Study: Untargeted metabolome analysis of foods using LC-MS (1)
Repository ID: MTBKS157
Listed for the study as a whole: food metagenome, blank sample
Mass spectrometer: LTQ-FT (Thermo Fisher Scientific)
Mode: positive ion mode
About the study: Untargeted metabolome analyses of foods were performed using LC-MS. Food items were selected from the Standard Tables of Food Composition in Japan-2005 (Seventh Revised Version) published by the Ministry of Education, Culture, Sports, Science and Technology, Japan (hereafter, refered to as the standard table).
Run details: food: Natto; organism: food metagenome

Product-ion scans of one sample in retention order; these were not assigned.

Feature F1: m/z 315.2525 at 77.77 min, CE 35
131.0527 (1), 169.1121 (2), 187.0088 (5), 269.1581 (1), 279.1830 (43), 297.1475 (100)

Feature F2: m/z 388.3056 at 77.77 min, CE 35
137.0763 (2), 240.2819 (1), 267.2959 (2), 325.0837 (1), 328.3853 (2), 338.1674 (2), 339.1401 (2), 342.6712 (1), 352.2845 (2), 356.9880 (3), 358.1098 (1), 360.3858 (2), 363.3148 (1), 370.2611 (100), 371.3022 (3), 378.7577 (2), 379.9920 (5)

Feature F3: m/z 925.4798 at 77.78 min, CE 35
389.4315 (41), 466.5568 (15), 565.6705 (29), 583.3713 (18), 599.6046 (15), 610.7381 (59), 628.5301 (13), 631.0544 (22), 666.8253 (33), 730.3125 (58), 758.2784 (40), 768.0525 (100), 781.8497 (15), 783.0416 (57), 865.8790 (21), 900.5401 (59), 901.7653 (50), 917.0799 (24)

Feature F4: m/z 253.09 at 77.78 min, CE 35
118.9250 (8), 129.0437 (18), 135.0137 (8), 150.9622 (100), 156.0920 (6), 165.1516 (7), 167.1131 (8), 179.0477 (11), 197.1742 (9), 205.0890 (7), 206.2392 (12), 207.0636 (13), 211.2691 (8), 225.1902 (25), 234.1062 (11), 235.2702 (90), 238.1232 (18), 239.8672 (11)

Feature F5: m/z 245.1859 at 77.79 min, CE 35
69.8931 (1), 85.9747 (100), 113.0153 (5), 120.0391 (10), 129.0551 (1), 132.0328 (19), 171.1322 (1), 183.0367 (1), 189.1767 (2), 197.1250 (39), 199.1366 (66), 200.0182 (1), 209.2580 (2), 217.0272 (31), 227.0801 (57), 228.0276 (3)

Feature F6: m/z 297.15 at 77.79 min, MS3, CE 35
243.3293 (3), 261.3735 (7), 279.2679 (100)

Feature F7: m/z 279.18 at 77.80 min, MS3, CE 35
98.9298 (6), 108.8921 (5), 123.0728 (5), 135.0244 (6), 147.1434 (6), 149.0409 (14), 162.9750 (6), 167.2236 (7), 179.0418 (7), 181.0297 (9), 195.1120 (7), 201.3383 (8), 209.1040 (11), 223.2948 (6), 233.2677 (8), 242.8330 (10), 243.4651 (15), 261.2334 (100)

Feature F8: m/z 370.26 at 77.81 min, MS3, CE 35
119.9450 (32), 228.4360 (1), 233.1025 (3), 243.2008 (1), 247.2598 (1), 251.3264 (6), 292.4980 (2), 296.2480 (2), 306.5802 (1), 310.3682 (3), 313.0460 (2), 324.3299 (12), 326.2305 (2), 334.2239 (1), 352.3751 (100), 360.7727 (4)

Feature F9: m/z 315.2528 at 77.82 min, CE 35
156.1853 (1), 169.0260 (3), 187.0781 (5), 279.1937 (42), 297.1272 (100)

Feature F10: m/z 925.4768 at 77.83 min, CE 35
407.2549 (70), 424.8921 (54), 435.3888 (32), 481.4876 (24), 565.4319 (96), 583.2259 (92), 610.3220 (37), 653.0704 (34), 663.8232 (36), 723.6818 (42), 763.3149 (30), 780.2828 (25), 806.5833 (50), 817.8468 (34), 859.4886 (57), 880.8547 (40), 906.2768 (25), 907.2468 (100)

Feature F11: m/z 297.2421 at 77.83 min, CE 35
181.1599 (1), 184.0107 (5), 197.0333 (1), 237.2604 (1), 239.1014 (2), 251.2228 (1), 261.1719 (7), 269.2068 (22), 279.1866 (100), 279.8647 (1)

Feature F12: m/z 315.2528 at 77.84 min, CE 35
169.1646 (3), 187.0442 (1), 188.0488 (5), 227.0747 (4), 280.1453 (47), 280.9351 (1), 284.9742 (2), 288.3478 (2), 298.2281 (100), 299.0352 (3), 303.8123 (3)
